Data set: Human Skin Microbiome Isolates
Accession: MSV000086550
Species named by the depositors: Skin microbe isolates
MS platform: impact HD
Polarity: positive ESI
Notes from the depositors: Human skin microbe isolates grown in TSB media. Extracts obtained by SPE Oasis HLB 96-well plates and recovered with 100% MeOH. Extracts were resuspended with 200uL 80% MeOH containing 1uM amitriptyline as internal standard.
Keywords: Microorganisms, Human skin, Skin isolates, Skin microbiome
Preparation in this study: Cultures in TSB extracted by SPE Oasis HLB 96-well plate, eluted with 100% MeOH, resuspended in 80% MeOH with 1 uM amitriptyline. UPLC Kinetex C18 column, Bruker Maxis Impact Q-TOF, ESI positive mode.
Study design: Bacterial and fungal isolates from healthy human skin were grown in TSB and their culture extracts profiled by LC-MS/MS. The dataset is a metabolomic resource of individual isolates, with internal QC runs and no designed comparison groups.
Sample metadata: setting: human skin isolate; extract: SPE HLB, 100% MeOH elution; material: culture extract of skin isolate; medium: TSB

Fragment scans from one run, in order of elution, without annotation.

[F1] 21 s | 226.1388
Very strong: 125.045; 154.051; 209.111 | Strong: 181.113 | Medium: 70.032; 84.050; 112.048; 126.050; 153.042; 210.113 | Weak: 98.032; 136.088; 155.055; 226.139

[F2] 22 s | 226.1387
Very strong: 125.045; 154.051; 209.111 | Strong: 70.032; 181.113 | Medium: 84.050; 98.031; 112.049; 126.049; 136.087; 153.043; 210.113 | Weak: 155.055; 226.139

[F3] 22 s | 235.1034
Very strong: 110.044 | Strong: 82.022; 132.933; 162.081; 235.103 | Medium: 81.015; 83.029; 93.016; 98.946; 147.001; 148.989; 150.948; 154.051; 217.092

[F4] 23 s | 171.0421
Very strong: 134.035 | Strong: 152.048 | Medium: 70.031; 106.038; 124.050; 135.038; 169.056 | Weak: 96.052; 136.038; 169.079

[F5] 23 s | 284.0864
Very strong: 152.034 | Strong: 135.006 | Medium: 130.976; 148.989; 153.019; 191.003 | Weak: 98.946; 110.008; 167.002; 209.016

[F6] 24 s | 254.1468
Very strong: 167.097; 195.094 | Strong: 98.031; 125.045; 194.110 | Medium: 70.033; 122.071; 166.112; 196.097; 220.091; 254.147 | Weak: 97.047; 112.059; 168.101

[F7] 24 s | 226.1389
Very strong: 125.046; 154.052; 209.111 | Strong: 70.032; 84.050; 112.048; 127.061; 138.105; 211.126 | Medium: 85.009; 99.063; 113.007; 181.113; 183.128

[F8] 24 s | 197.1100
Very strong: 98.947; 132.934; 154.051 | Strong: 70.032; 72.905; 98.030; 116.959; 124.085; 136.995; 142.930; 150.945; 153.044; 155.950; 169.113

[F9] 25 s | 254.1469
Very strong: 195.094 | Strong: 125.046; 167.097 | Medium: 70.032; 98.031; 122.070; 194.110; 196.097; 254.147 | Weak: 154.051; 166.112; 168.100

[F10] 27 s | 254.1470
Very strong: 195.094 | Strong: 125.045; 167.096 | Medium: 70.032; 98.031; 122.070; 194.110; 196.097; 254.147 | Weak: 154.051; 168.100

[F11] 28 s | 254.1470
Very strong: 195.094 | Strong: 125.046; 167.097 | Medium: 70.032; 98.031; 194.109; 196.098; 197.109; 254.147 | Weak: 122.071; 154.049; 168.100; 169.113

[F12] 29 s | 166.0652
Very strong: 103.026; 120.055 | Medium: 77.007; 79.023; 91.024; 93.041; 102.019; 104.030; 121.057 | Weak: 95.020; 105.017; 118.039; 119.046

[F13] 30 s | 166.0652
Very strong: 103.026; 120.055 | Medium: 77.007; 79.023; 91.024; 93.041; 104.030; 105.016; 121.059 | Weak: 95.020; 102.019; 107.022; 118.039; 119.047

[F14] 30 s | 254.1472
Very strong: 195.094 | Strong: 98.031; 125.045; 167.097; 169.112 | Medium: 122.071; 130.976; 152.084; 154.052; 168.100; 196.097; 197.111; 254.145 | Weak: 194.111

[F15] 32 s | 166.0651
Very strong: 103.026; 120.055 | Strong: 91.025; 121.058 | Medium: 70.032; 93.040; 98.032; 104.029; 105.016; 123.068; 124.061; 139.098 | Weak: 77.009; 79.022

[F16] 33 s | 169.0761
Very strong: 70.032 | Strong: 96.052; 98.032; 152.047; 169.076 | Medium: 68.017; 71.037; 72.011; 94.036; 99.033; 124.050; 134.034; 141.078; 154.051

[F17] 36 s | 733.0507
Very strong: 377.008; 622.029 | Strong: 130.976; 148.989; 644.012 | Medium: 167.001; 386.014; 397.021; 602.020; 623.035; 641.002 | Weak: 376.705; 645.016; 697.993

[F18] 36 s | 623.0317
Very strong: 540.004; 623.032 | Strong: 393.964; 415.966; 455.983; 475.990; 477.985; 558.015 | Medium: 289.931; 331.944; 351.952; 413.971; 457.979; 541.007

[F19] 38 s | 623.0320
Very strong: 540.004; 623.031 | Strong: 393.964; 413.971; 455.982; 475.990; 477.985; 558.015 | Medium: 289.931; 331.944; 351.951; 415.966; 457.978; 541.005

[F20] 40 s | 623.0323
Very strong: 540.004; 623.031 | Strong: 393.964; 413.971; 415.966; 455.982; 475.990; 477.985; 558.015 | Medium: 289.931; 331.944; 351.951; 457.979; 541.007

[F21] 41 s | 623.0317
Very strong: 540.004; 623.031 | Strong: 393.964; 413.971; 415.966; 455.983; 475.989; 477.985; 558.015 | Medium: 289.931; 331.944; 351.952; 457.977; 541.005

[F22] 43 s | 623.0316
Very strong: 540.004; 623.031 | Strong: 393.963; 413.971; 455.983; 475.990; 477.985; 558.015 | Medium: 289.931; 331.943; 351.952; 415.967; 457.978; 541.007

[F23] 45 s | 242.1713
Very strong: 84.050; 98.947; 113.082; 141.078; 225.144 | Strong: 85.009; 86.066; 112.049; 113.008; 116.960; 152.122; 169.078; 170.085; 197.146

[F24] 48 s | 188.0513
Very strong: 118.038; 143.049 | Strong: 91.024; 115.027; 117.031; 142.042; 144.057; 146.037 | Medium: 98.946; 112.001; 116.036; 119.042; 147.040; 170.039

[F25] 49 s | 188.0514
Very strong: 118.039; 143.049 | Strong: 91.025; 115.028; 117.031; 142.042; 144.056; 146.037 | Medium: 98.947; 116.033; 119.042; 170.040 | Weak: 140.025; 155.037

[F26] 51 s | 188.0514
Very strong: 118.039; 143.049 | Strong: 91.024; 115.028; 117.032; 142.041; 144.055; 146.036 | Medium: 116.032; 119.041; 170.039 | Weak: 89.007; 98.947; 128.027

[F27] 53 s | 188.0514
Very strong: 115.027; 118.039; 143.050 | Strong: 91.025; 117.031; 142.041; 144.056; 146.037 | Medium: 98.947; 116.033; 119.042; 141.033; 155.038; 170.039

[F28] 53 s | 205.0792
Very strong: 118.039; 146.037 | Strong: 115.027; 117.031; 130.040; 132.057; 142.042; 143.049; 144.057 | Medium: 91.024; 119.043; 159.069; 170.039; 188.052

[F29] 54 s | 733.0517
Very strong: 377.009; 622.029 | Strong: 130.977; 148.989; 644.011 | Medium: 167.002; 386.015; 397.017; 602.022; 623.032 | Weak: 223.032; 641.002; 645.015; 698.000

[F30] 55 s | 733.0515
Very strong: 622.029 | Strong: 130.977; 148.989; 377.009; 623.032; 644.011 | Medium: 167.002; 378.011; 386.015; 602.021; 640.998 | Weak: 223.034; 397.020; 645.010

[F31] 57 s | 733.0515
Very strong: 377.009; 622.029 | Strong: 130.977; 148.989; 623.034; 644.012 | Medium: 167.002; 386.013; 397.021; 602.025; 641.003 | Weak: 223.032; 624.030; 697.998

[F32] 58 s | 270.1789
Very strong: 183.129; 211.127 | Strong: 98.031; 138.105 | Medium: 86.067; 110.032; 113.080; 141.078; 166.102; 184.135; 212.130; 253.151; 270.178 | Weak: 210.140

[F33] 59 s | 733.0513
Very strong: 622.029 | Strong: 130.976; 148.989; 377.010; 623.033; 644.010 | Medium: 167.002; 386.014; 397.020; 602.023 | Weak: 112.964; 131.981; 624.034; 641.000

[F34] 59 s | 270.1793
Very strong: 183.130; 211.126 | Strong: 98.032 | Medium: 99.034; 113.081; 130.977; 138.103; 140.069; 141.080; 148.990; 166.102; 184.133; 212.129; 270.178

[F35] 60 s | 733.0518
Very strong: 622.029 | Strong: 130.977; 148.990; 377.010; 623.032; 644.009 | Medium: 167.001; 386.014; 397.021; 602.023 | Weak: 223.031; 641.003; 645.012; 677.985

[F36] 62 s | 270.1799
Very strong: 183.130; 211.126 | Strong: 98.030; 141.080 | Medium: 70.033; 98.948; 110.035; 113.080; 130.978; 138.101; 166.099; 212.128; 253.152; 270.177

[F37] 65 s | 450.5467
Very strong: 130.978; 148.990; 205.020; 223.032 | Strong: 100.962; 112.963; 167.002; 187.007; 191.003; 359.006

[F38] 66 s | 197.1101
Very strong: 98.947; 132.934; 154.051 | Strong: 70.032; 72.904; 98.032; 116.960; 124.086; 124.993; 134.975; 150.946; 153.044; 169.112; 197.110

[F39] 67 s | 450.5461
Very strong: 130.976; 148.989; 187.008; 205.021 | Strong: 100.963; 167.002; 191.002; 223.033 | Medium: 98.947; 112.961; 155.056; 209.014; 224.040

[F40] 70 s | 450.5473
Very strong: 130.978; 148.988; 187.009; 205.021 | Strong: 98.947; 112.963; 167.002; 191.005; 223.032 | Medium: 177.975

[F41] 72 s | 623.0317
Very strong: 540.004; 623.031 | Strong: 331.945; 393.964; 413.971; 455.983; 475.989; 477.985; 558.015 | Medium: 289.932; 351.951; 415.966; 457.979; 541.005

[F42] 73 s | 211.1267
Very strong: 70.032; 154.051 | Strong: 86.067; 98.032; 114.066; 138.103; 153.043; 155.133; 183.130; 211.127 | Medium: 72.012; 122.996; 130.976; 139.107

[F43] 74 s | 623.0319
Very strong: 540.004; 623.032 | Strong: 393.963; 413.972; 415.967; 455.983; 475.989; 477.985; 558.015 | Medium: 289.931; 331.944; 351.952; 457.979; 541.006

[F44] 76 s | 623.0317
Very strong: 540.004; 623.032 | Strong: 331.944; 393.964; 413.971; 455.981; 475.989; 477.985; 558.015 | Medium: 289.931; 351.951; 415.966; 457.978; 541.007

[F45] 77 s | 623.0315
Very strong: 540.004; 623.032 | Strong: 393.964; 413.971; 455.984; 475.989; 477.985; 558.015 | Medium: 289.931; 331.944; 351.951; 415.966; 457.979; 541.006

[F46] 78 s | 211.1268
Very strong: 138.104; 154.051; 211.127 | Strong: 70.032; 86.066; 98.032; 114.064; 183.129 | Medium: 122.999; 125.044; 148.989; 153.042; 155.133; 166.102

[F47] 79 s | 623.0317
Very strong: 540.004; 623.032 | Strong: 393.963; 413.971; 415.966; 455.983; 475.990; 477.985; 558.015 | Medium: 289.931; 331.944; 351.951; 457.978; 541.006

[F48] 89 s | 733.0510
Very strong: 377.009; 622.028 | Strong: 130.977; 148.989; 623.032; 644.011 | Medium: 167.002; 386.013; 397.022; 602.024 | Weak: 112.964; 223.033; 641.005; 645.017

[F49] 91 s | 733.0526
Very strong: 377.009; 622.029 | Strong: 130.977; 148.989; 644.012 | Medium: 167.000; 386.015; 397.023; 602.022; 623.033; 641.000 | Weak: 112.963; 624.035; 645.016

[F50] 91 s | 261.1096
Very strong: 98.946 | Strong: 107.021; 116.959; 130.977; 134.972; 136.051; 148.989 | Medium: 70.032; 147.024; 154.051; 155.061; 158.975; 167.002; 176.987

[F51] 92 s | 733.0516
Very strong: 130.977; 622.030 | Strong: 148.990; 167.001; 377.009; 623.033; 644.009 | Medium: 223.033; 386.014; 602.021 | Weak: 112.964; 115.011; 397.019; 640.997

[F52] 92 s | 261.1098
Very strong: 98.946 | Strong: 107.021; 116.960; 130.977; 134.972; 136.051 | Medium: 99.949; 120.055; 148.989; 152.982; 154.050; 155.059; 158.975; 176.987

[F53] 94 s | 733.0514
Very strong: 622.029 | Strong: 130.977; 148.989; 377.008; 644.011 | Medium: 167.003; 386.012; 397.022; 602.022; 623.032 | Weak: 223.031; 641.001; 645.017; 677.981

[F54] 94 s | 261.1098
Very strong: 98.946; 116.959 | Strong: 107.022; 130.976; 134.972; 136.051; 148.988 | Medium: 112.964; 119.023; 120.055; 154.052; 155.057; 158.976; 170.045

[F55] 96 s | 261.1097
Very strong: 98.947 | Strong: 107.022; 116.959; 130.977; 136.052 | Medium: 113.044; 120.054; 134.972; 148.989; 152.985; 154.052; 155.060; 170.047; 170.077

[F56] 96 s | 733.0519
Very strong: 377.010; 622.029 | Strong: 130.977; 148.989; 644.011 | Medium: 167.002; 386.014; 397.021; 602.025; 623.030 | Weak: 112.964; 376.697; 603.020; 641.008

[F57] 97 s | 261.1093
Very strong: 98.946 | Strong: 107.022; 116.960; 130.976; 136.052 | Medium: 98.030; 113.045; 120.055; 134.973; 148.989; 154.051; 155.060; 167.001; 170.046

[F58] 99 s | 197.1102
Very strong: 70.032; 98.946; 154.051 | Strong: 70.926; 98.031; 116.958; 124.087; 124.992; 132.934; 142.931; 150.946; 153.042; 169.112; 197.109

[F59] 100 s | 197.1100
Very strong: 154.051 | Strong: 70.032; 72.905; 98.030; 98.948; 116.958; 124.086; 132.934; 141.115; 142.931; 150.945; 153.043; 169.111; 197.110

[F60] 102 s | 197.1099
Very strong: 70.032; 98.946; 124.086; 154.051 | Strong: 72.048; 98.032; 116.959; 124.993; 132.934; 150.946; 153.042; 169.113; 197.109 | Medium: 155.951

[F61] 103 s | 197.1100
Very strong: 154.051 | Strong: 70.033; 98.031; 98.947; 124.086; 132.934; 150.946; 153.044; 169.113; 197.110 | Medium: 72.905; 116.960; 124.993; 141.115

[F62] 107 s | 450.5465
Very strong: 130.977; 148.988; 187.008; 205.020; 223.032; 359.082 | Strong: 98.944; 112.964; 167.001; 191.003; 299.062; 335.079; 377.008; 377.096

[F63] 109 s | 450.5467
Very strong: 130.977; 148.988; 187.008; 205.020 | Strong: 112.965; 167.003; 177.973; 191.002; 223.032; 317.061; 335.086; 359.080; 377.009; 377.096

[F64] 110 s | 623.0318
Very strong: 540.004; 623.032 | Strong: 393.964; 413.970; 455.983; 475.989; 477.986; 558.015 | Medium: 289.931; 331.944; 351.952; 415.966; 457.979; 541.006

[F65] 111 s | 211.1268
Very strong: 70.032; 138.105; 154.051; 211.126 | Strong: 98.031; 114.064; 130.977; 183.131 | Medium: 86.065; 98.947; 112.964; 122.996; 153.045; 155.130

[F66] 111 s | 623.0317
Very strong: 540.004; 623.032 | Strong: 393.963; 413.970; 455.982; 475.990; 477.985; 558.015 | Medium: 289.931; 331.944; 351.951; 415.967; 457.978; 541.006

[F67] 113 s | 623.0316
Very strong: 540.004; 623.031 | Strong: 393.964; 413.970; 455.983; 475.990; 477.986; 558.015 | Medium: 289.931; 331.945; 351.952; 415.966; 457.979; 541.007

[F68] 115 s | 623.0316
Very strong: 540.004; 623.031 | Strong: 331.944; 393.963; 413.971; 455.983; 475.990; 477.985; 558.015 | Medium: 289.931; 351.952; 415.966; 457.979; 541.006

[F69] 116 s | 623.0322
Very strong: 540.004; 623.032 | Strong: 393.963; 413.970; 455.983; 475.990; 477.985; 558.015 | Medium: 289.931; 331.945; 351.952; 415.967; 457.979; 541.007

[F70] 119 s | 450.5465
Very strong: 130.977; 205.021 | Strong: 148.990; 167.002; 187.008; 223.034 | Medium: 189.068; 241.045

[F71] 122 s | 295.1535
Very strong: 136.052 | Strong: 91.024; 119.023 | Medium: 137.054

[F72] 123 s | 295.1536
Very strong: 136.052 | Strong: 91.024; 119.023 | Medium: 137.055 | Weak: 86.065; 98.947; 118.037; 121.037; 132.935; 164.963; 211.127

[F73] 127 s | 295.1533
Very strong: 136.052 | Strong: 91.024; 119.023 | Medium: 137.054 | Weak: 70.032; 98.945; 107.020; 116.959; 120.030; 132.933; 150.945; 231.111

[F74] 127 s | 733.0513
Very strong: 622.029 | Strong: 130.977; 148.989; 377.009; 644.010 | Medium: 167.002; 386.016; 602.021; 623.031 | Weak: 115.008; 397.021; 641.005; 645.015; 698.000

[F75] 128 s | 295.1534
Very strong: 136.051 | Strong: 91.024; 119.023 | Medium: 137.055 | Weak: 84.048; 109.039; 118.039; 121.037; 132.932; 148.988; 164.961; 177.972; 196.970

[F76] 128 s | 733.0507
Very strong: 377.009; 622.028 | Strong: 130.977; 148.989; 644.009 | Medium: 167.001; 223.034; 386.015; 602.020; 623.032; 641.003 | Weak: 397.022; 645.015; 697.994

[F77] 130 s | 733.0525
Very strong: 622.028 | Strong: 130.977; 148.989; 377.009; 644.010 | Medium: 167.001; 386.015; 397.023; 602.026; 623.028 | Weak: 223.032; 624.042; 641.005; 697.998

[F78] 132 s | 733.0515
Very strong: 377.009; 622.029 | Strong: 130.977; 148.989; 623.034; 644.013 | Medium: 167.002; 386.015; 397.025; 602.023 | Weak: 115.010; 367.010; 641.005; 645.014

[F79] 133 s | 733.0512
Very strong: 622.029 | Strong: 130.977; 148.990; 377.009; 644.012 | Medium: 167.002; 386.013; 602.027; 623.033; 640.999 | Weak: 223.035; 397.023; 645.014; 697.992

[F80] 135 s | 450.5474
Very strong: 130.977; 148.990; 205.020 | Strong: 112.964; 129.077; 167.002; 187.007 | Medium: 118.974; 169.080; 188.009; 223.031; 345.136

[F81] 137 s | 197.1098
Very strong: 98.946; 132.933; 154.051 | Strong: 70.033; 98.031; 100.047; 116.958; 124.088; 124.993; 134.973; 142.930; 150.946; 169.115; 197.108

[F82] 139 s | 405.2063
Very strong: 129.078 | Strong: 84.050; 164.963 | Medium: 70.033; 84.013; 98.945; 110.043; 120.053; 130.980; 148.990; 211.124; 228.951; 291.118; 317.131

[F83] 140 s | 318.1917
Very strong: 159.091 | Strong: 72.050; 114.065 | Medium: 70.031; 86.066; 98.946; 110.045; 115.064; 130.974; 136.051; 148.989; 160.091; 246.961; 292.974

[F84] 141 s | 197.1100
Very strong: 70.033; 98.947; 154.051 | Strong: 72.904; 98.031; 116.960; 124.086; 132.933; 134.975; 142.930; 150.946; 153.043; 169.112; 197.109

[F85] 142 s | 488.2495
Very strong: 104.025; 147.053; 183.130; 342.175; 357.204 | Strong: 70.032; 86.066; 130.025; 181.075; 201.087; 211.127; 229.084; 260.146; 488.249

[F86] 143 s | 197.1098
Very strong: 150.946; 154.051 | Strong: 70.032; 72.049; 98.031; 98.947; 124.087; 124.993; 132.934; 153.045; 169.112; 197.110 | Medium: 72.904; 142.929

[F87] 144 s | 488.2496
Very strong: 147.053; 183.129 | Strong: 70.032; 104.025; 130.024; 201.087; 211.126; 229.084; 244.115; 260.146; 342.176; 357.204; 488.249 | Medium: 184.133

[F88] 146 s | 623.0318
Very strong: 540.004; 623.031 | Strong: 393.963; 413.971; 455.984; 475.990; 477.985; 558.016 | Medium: 289.931; 331.944; 351.952; 415.966; 457.978; 541.006

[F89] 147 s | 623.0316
Very strong: 540.004; 623.032 | Strong: 393.963; 413.970; 455.982; 475.989; 477.985; 558.015 | Medium: 289.931; 331.944; 351.951; 415.967; 457.979; 541.006

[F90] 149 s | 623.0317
Very strong: 540.004; 623.031 | Strong: 393.964; 413.971; 455.983; 475.990; 477.985; 558.015 | Medium: 289.931; 331.944; 351.951; 415.966; 457.979; 541.007

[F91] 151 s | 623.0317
Very strong: 540.004; 623.032 | Strong: 393.964; 413.970; 455.983; 475.990; 477.985; 558.015 | Medium: 289.932; 331.945; 351.951; 415.967; 457.980; 541.006
